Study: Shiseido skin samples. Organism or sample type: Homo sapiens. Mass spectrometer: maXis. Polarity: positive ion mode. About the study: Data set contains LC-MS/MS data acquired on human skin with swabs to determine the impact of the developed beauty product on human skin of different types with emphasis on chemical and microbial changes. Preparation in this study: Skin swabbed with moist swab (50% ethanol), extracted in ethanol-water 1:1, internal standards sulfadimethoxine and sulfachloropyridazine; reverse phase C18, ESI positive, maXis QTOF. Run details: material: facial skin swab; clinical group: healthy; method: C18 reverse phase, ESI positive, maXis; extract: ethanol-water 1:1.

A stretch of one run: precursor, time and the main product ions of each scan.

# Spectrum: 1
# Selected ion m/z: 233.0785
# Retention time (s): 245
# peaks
mz=151.0768 int=22
mz=165.0474 int=16
mz=179.1433 int=18
mz=193.0635 int=17
mz=209.0367 int=12
mz=214.9895 int=12
mz=215.1005 int=7
mz=215.1650 int=15
mz=216.0312 int=20
mz=217.0773 int=15
mz=226.1190 int=14
mz=233.0794 int=100

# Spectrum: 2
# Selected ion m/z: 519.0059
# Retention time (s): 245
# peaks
mz=89.0613 int=16
mz=195.0586 int=16
mz=257.1443 int=14
mz=261.1100 int=31
mz=272.0959 int=24
mz=276.8908 int=16
mz=368.9675 int=16
mz=384.3209 int=17
mz=413.1090 int=19
mz=426.0829 int=15
mz=442.9819 int=15
mz=469.7876 int=22
mz=488.1531 int=20
mz=498.4956 int=16
mz=507.4958 int=100
mz=508.0024 int=29
mz=516.5007 int=21
mz=516.5292 int=19

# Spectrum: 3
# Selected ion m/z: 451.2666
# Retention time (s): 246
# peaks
mz=89.0672 int=17
mz=133.0837 int=39
mz=166.0906 int=18
mz=167.0633 int=21
mz=177.1169 int=41
mz=178.1149 int=17
mz=281.8346 int=17
mz=292.1637 int=17
mz=293.1400 int=26
mz=309.1701 int=26
mz=393.2222 int=18
mz=404.2287 int=17
mz=414.2691 int=19
mz=419.4468 int=18
mz=440.1106 int=19
mz=449.2562 int=38
mz=449.5072 int=16
mz=451.2664 int=100

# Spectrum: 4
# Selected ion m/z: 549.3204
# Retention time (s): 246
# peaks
mz=87.0487 int=27
mz=89.0607 int=43
mz=90.0620 int=23
mz=102.0686 int=21
mz=133.0830 int=100
mz=150.0695 int=24
mz=155.1013 int=23
mz=177.1108 int=42
mz=221.1429 int=26
mz=261.1092 int=36
mz=262.1121 int=22
mz=263.1235 int=21
mz=264.1279 int=20
mz=283.1747 int=41
mz=309.1276 int=20
mz=347.1837 int=29
mz=400.7530 int=23
mz=526.9904 int=27

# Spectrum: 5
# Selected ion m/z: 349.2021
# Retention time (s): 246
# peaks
mz=141.0259 int=9
mz=149.1122 int=7
mz=161.0955 int=6
mz=175.0739 int=12
mz=186.0889 int=8
mz=190.1026 int=6
mz=217.0557 int=6
mz=229.0872 int=9
mz=251.9132 int=8
mz=253.9097 int=8
mz=256.0538 int=7
mz=263.8805 int=9
mz=265.0940 int=7
mz=278.9391 int=10
mz=331.1691 int=8
mz=333.1984 int=6
mz=338.8877 int=6
mz=349.1990 int=100

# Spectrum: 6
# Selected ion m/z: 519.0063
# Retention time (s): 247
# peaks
mz=103.0776 int=14
mz=174.0712 int=14
mz=215.0225 int=10
mz=262.1056 int=10
mz=277.1836 int=12
mz=291.0488 int=13
mz=328.2178 int=11
mz=437.1541 int=10
mz=454.9448 int=10
mz=460.9217 int=11
mz=494.0239 int=12
mz=498.4770 int=21
mz=498.5495 int=16
mz=499.4886 int=12
mz=507.4915 int=100
mz=507.9996 int=20
mz=508.8232 int=16
mz=517.2583 int=13

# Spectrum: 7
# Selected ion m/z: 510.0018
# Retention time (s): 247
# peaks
mz=103.0790 int=12
mz=117.0984 int=13
mz=175.0989 int=14
mz=207.0739 int=14
mz=264.1237 int=11
mz=275.0369 int=11
mz=305.8528 int=13
mz=350.0540 int=11
mz=395.4801 int=18
mz=413.0333 int=12
mz=443.2002 int=12
mz=444.7580 int=11
mz=454.3181 int=13
mz=454.9447 int=12
mz=463.2198 int=12
mz=498.4937 int=46
mz=507.4963 int=100
mz=508.0081 int=12

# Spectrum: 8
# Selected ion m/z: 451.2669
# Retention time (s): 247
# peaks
mz=89.0588 int=11
mz=166.0917 int=10
mz=222.9979 int=8
mz=227.1282 int=8
mz=231.0713 int=9
mz=295.1033 int=8
mz=295.1257 int=8
mz=309.1634 int=12
mz=347.1696 int=8
mz=349.2009 int=11
mz=351.1707 int=12
mz=407.1377 int=9
mz=413.8415 int=9
mz=425.0386 int=8
mz=430.2446 int=9
mz=449.2182 int=18
mz=449.2568 int=28
mz=451.2671 int=100

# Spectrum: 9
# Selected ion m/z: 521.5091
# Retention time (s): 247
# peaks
mz=131.0794 int=19
mz=237.1100 int=18
mz=242.8998 int=19
mz=250.9253 int=20
mz=261.1104 int=19
mz=269.1119 int=17
mz=342.8090 int=15
mz=405.1051 int=23
mz=430.8037 int=16
mz=433.9316 int=21
mz=454.9366 int=17
mz=498.4950 int=20
mz=502.9998 int=19
mz=504.4252 int=17
mz=504.5938 int=17
mz=507.4963 int=100
mz=508.0010 int=23
mz=518.9946 int=20

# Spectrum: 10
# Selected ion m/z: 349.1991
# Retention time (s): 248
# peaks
mz=136.1229 int=15
mz=163.0768 int=23
mz=200.2056 int=19
mz=220.1204 int=14
mz=233.1103 int=32
mz=254.8728 int=17
mz=267.8445 int=23
mz=272.8866 int=19
mz=283.0315 int=19
mz=288.9785 int=29
mz=290.9715 int=24
mz=291.1513 int=30
mz=295.2456 int=18
mz=300.0589 int=19
mz=301.0559 int=15
mz=325.1993 int=21
mz=347.1844 int=35
mz=349.1984 int=100

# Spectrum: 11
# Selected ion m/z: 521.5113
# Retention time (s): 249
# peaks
mz=89.0646 int=62
mz=103.0729 int=92
mz=153.0005 int=43
mz=155.0697 int=43
mz=191.0683 int=42
mz=205.0867 int=42
mz=306.1542 int=48
mz=327.2023 int=42
mz=368.9672 int=47
mz=420.2225 int=45
mz=498.4853 int=66
mz=498.5240 int=42
mz=500.2975 int=59
mz=507.5002 int=81
mz=507.9892 int=56
mz=516.5063 int=45
mz=519.3229 int=100
mz=519.8013 int=74

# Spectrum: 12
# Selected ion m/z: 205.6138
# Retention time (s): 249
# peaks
mz=95.0874 int=28
mz=99.0829 int=23
mz=123.0398 int=31
mz=123.1173 int=21
mz=134.9411 int=6
mz=161.1308 int=19
mz=163.0361 int=21
mz=166.0650 int=5
mz=167.0331 int=24
mz=170.0068 int=12
mz=185.0504 int=19
mz=185.1058 int=30
mz=186.9558 int=10
mz=188.0671 int=23
mz=189.0623 int=23
mz=194.1084 int=73
mz=195.0700 int=17
mz=203.1108 int=100

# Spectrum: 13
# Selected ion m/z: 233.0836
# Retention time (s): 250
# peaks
mz=101.0585 int=9
mz=157.0087 int=10
mz=185.0925 int=20
mz=194.1064 int=100
mz=210.0914 int=34
mz=213.0397 int=37

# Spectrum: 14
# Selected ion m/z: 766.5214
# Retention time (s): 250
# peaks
mz=83.0493 int=22
mz=89.0600 int=20
mz=117.0895 int=18
mz=303.1752 int=20
mz=323.1435 int=22
mz=435.0225 int=21
mz=439.2015 int=19
mz=527.1615 int=18
mz=535.4580 int=19
mz=542.1920 int=18
mz=561.6640 int=18
mz=561.6982 int=18
mz=569.6824 int=17
mz=612.2291 int=18
mz=716.4124 int=38
mz=764.2629 int=42
mz=764.5322 int=17
mz=766.5139 int=100

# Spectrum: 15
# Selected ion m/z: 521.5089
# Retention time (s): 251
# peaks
mz=133.0852 int=25
mz=185.1137 int=14
mz=221.1341 int=22
mz=279.1386 int=13
mz=320.9214 int=15
mz=364.3415 int=15
mz=370.1382 int=13
mz=419.3327 int=16
mz=457.3237 int=16
mz=489.4659 int=14
mz=498.4951 int=59
mz=498.9961 int=26
mz=507.4963 int=100
mz=507.9983 int=15
mz=516.4857 int=16
mz=519.2998 int=33
mz=519.3256 int=45
mz=519.5161 int=16

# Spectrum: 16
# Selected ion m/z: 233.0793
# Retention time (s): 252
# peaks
mz=101.0603 int=7
mz=192.9360 int=4
mz=206.9807 int=6
mz=211.9669 int=10
mz=214.9361 int=8
mz=233.0795 int=100

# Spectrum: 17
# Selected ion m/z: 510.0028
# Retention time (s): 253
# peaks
mz=135.1143 int=42
mz=167.0651 int=31
mz=192.0861 int=41
mz=252.1671 int=27
mz=276.1548 int=38
mz=279.1043 int=28
mz=285.0260 int=29
mz=305.3759 int=40
mz=312.9418 int=26
mz=386.1477 int=26
mz=451.4808 int=27
mz=453.9476 int=32
mz=462.1606 int=32
mz=494.1559 int=29
mz=498.4930 int=72
mz=507.2834 int=50
mz=507.5038 int=100
mz=508.2841 int=37

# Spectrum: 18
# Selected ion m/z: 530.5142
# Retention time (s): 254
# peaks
mz=155.1082 int=80
mz=188.1061 int=57
mz=192.0768 int=51
mz=199.1168 int=52
mz=203.1435 int=52
mz=210.1160 int=67
mz=215.0627 int=53
mz=242.0857 int=56
mz=283.1964 int=57
mz=343.0934 int=57
mz=376.3565 int=98
mz=436.1501 int=68
mz=438.2372 int=88
mz=441.3632 int=58
mz=502.1585 int=80
mz=508.0039 int=100
mz=527.3568 int=56
mz=528.8897 int=55

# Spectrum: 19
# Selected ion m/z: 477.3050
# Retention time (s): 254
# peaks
mz=133.0861 int=32
mz=147.1038 int=18
mz=150.0624 int=29
mz=151.0760 int=26
mz=170.0822 int=21
mz=191.1304 int=19
mz=234.1139 int=17
mz=251.0916 int=17
mz=273.9554 int=32
mz=289.1649 int=23
mz=303.1282 int=19
mz=326.0815 int=20
mz=332.8901 int=21
mz=373.2109 int=18
mz=475.2668 int=52
mz=475.3044 int=17
mz=475.3422 int=20
mz=477.3032 int=100

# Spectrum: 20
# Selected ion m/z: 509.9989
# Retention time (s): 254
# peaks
mz=162.1093 int=36
mz=207.1424 int=67
mz=227.1794 int=36
mz=229.9198 int=37
mz=277.0732 int=38
mz=321.9273 int=36
mz=375.2095 int=39
mz=383.9915 int=42
mz=389.4654 int=39
mz=404.4839 int=59
mz=433.2457 int=39
mz=453.1687 int=50
mz=498.4934 int=63
mz=501.8901 int=35
mz=507.2910 int=53
mz=507.4914 int=100
mz=507.7858 int=35
mz=508.2717 int=44

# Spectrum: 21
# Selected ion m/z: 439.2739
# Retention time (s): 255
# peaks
mz=103.0742 int=100
mz=117.0935 int=36
mz=133.0885 int=47
mz=147.1206 int=52
mz=151.0984 int=39
mz=158.0916 int=54
mz=173.1147 int=35
mz=177.1083 int=41
mz=199.0517 int=41
mz=207.1205 int=51
mz=209.0824 int=44
mz=255.1230 int=52
mz=321.1216 int=38
mz=321.1689 int=36
mz=349.2008 int=41
mz=371.9334 int=36
mz=396.2641 int=43
mz=419.2469 int=38

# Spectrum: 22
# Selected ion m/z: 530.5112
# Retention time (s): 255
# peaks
mz=89.0558 int=92
mz=227.0950 int=79
mz=227.1617 int=96
mz=241.1123 int=99
mz=247.9330 int=80
mz=262.1235 int=94
mz=266.0592 int=86
mz=321.1727 int=84
mz=335.0485 int=100
mz=357.1550 int=88
mz=404.4794 int=82
mz=413.8917 int=85
mz=498.5065 int=76
mz=507.5015 int=95
mz=516.2709 int=86
mz=527.2115 int=86
mz=527.5044 int=82
mz=528.0276 int=77

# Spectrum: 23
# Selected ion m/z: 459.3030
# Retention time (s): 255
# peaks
mz=103.0765 int=100
mz=117.0881 int=38
mz=118.0906 int=17
mz=131.1076 int=20
mz=133.0881 int=21
mz=147.1043 int=20
mz=175.1319 int=22
mz=177.1114 int=17
mz=195.1144 int=19
mz=202.1212 int=26
mz=209.1267 int=22
mz=235.8032 int=27
mz=259.1661 int=17
mz=320.1697 int=17
mz=405.2540 int=18
mz=434.2471 int=17
mz=457.2006 int=16
mz=459.3015 int=28

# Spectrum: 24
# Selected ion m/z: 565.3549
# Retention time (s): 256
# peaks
mz=103.0737 int=5
mz=117.0917 int=8
mz=133.0871 int=6
mz=249.1036 int=6
mz=270.0407 int=4
mz=273.0341 int=5
mz=305.9472 int=5
mz=309.1632 int=5
mz=323.3802 int=5
mz=332.2242 int=5
mz=395.8135 int=4
mz=470.1479 int=4
mz=533.8340 int=4
mz=547.3625 int=6
mz=549.2131 int=5
mz=562.4119 int=4
mz=563.3326 int=11
mz=565.3550 int=100

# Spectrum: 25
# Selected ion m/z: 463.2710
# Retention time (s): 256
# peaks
mz=89.0603 int=22
mz=103.0754 int=24
mz=109.0747 int=21
mz=133.0862 int=16
mz=144.0769 int=16
mz=148.1035 int=18
mz=193.1676 int=17
mz=305.1452 int=18
mz=305.1796 int=17
mz=335.0633 int=18
mz=422.5079 int=21
mz=429.8620 int=16
mz=441.1086 int=18
mz=446.9553 int=16
mz=460.2602 int=24
mz=461.1776 int=18
mz=461.2466 int=23
mz=463.2681 int=100

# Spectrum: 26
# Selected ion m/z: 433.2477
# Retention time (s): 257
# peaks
mz=125.0926 int=43
mz=178.9871 int=14
mz=189.1128 int=47
mz=203.0856 int=21
mz=227.1281 int=90
mz=227.1872 int=13
mz=228.1321 int=13
mz=235.1647 int=14
mz=245.1374 int=100
mz=246.1431 int=17
mz=293.1358 int=20
mz=317.1211 int=13
mz=397.2202 int=31
mz=411.4137 int=16
mz=415.2248 int=28
mz=415.2670 int=15
mz=416.2314 int=19
mz=431.2388 int=28

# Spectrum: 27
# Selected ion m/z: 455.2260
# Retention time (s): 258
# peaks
mz=89.0574 int=68
mz=117.1062 int=90
mz=177.1114 int=100
mz=183.0802 int=72
mz=191.1315 int=77
mz=210.1008 int=59
mz=235.1059 int=63
mz=267.0941 int=64
mz=267.1139 int=66
mz=297.1845 int=97
mz=341.8560 int=71
mz=356.9462 int=60
mz=361.1199 int=59
mz=377.2479 int=63
mz=389.2205 int=64
mz=437.2100 int=68
mz=453.2421 int=86
mz=453.2781 int=83

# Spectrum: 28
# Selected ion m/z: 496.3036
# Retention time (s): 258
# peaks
mz=103.0746 int=83
mz=140.0913 int=59
mz=147.1029 int=100
mz=151.0858 int=41
mz=156.0835 int=44
mz=161.1203 int=54
mz=202.1239 int=48
mz=206.1335 int=42
mz=214.9216 int=48
mz=268.1670 int=47
mz=317.9508 int=48
mz=327.1714 int=41
mz=331.1835 int=45
mz=425.2317 int=48
mz=457.9435 int=44
mz=489.9156 int=46
mz=493.3103 int=68
mz=496.2983 int=49

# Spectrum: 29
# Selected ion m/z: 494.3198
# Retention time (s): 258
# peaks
mz=89.0619 int=36
mz=103.0749 int=100
mz=117.0919 int=76
mz=133.0847 int=46
mz=134.0925 int=34
mz=147.1013 int=33
mz=161.1163 int=39
mz=169.1145 int=50
mz=205.1471 int=28
mz=206.1356 int=42
mz=219.1391 int=31
mz=265.1736 int=31
mz=309.1206 int=32
mz=323.2119 int=28
mz=429.2701 int=30
mz=492.2852 int=87
mz=492.5966 int=30
mz=492.8095 int=34

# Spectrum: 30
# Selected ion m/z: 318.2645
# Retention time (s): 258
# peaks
mz=170.1263 int=1
mz=175.0679 int=1
mz=187.9066 int=1
mz=199.1689 int=65
mz=199.2063 int=2
mz=200.0749 int=1
mz=200.1725 int=2
mz=214.0844 int=1
mz=221.1237 int=2
mz=245.1683 int=1
mz=251.9111 int=2
mz=253.1475 int=1
mz=266.1116 int=1
mz=277.0957 int=1
mz=300.9251 int=1
mz=301.2042 int=1
mz=316.2615 int=1
mz=318.2641 int=100
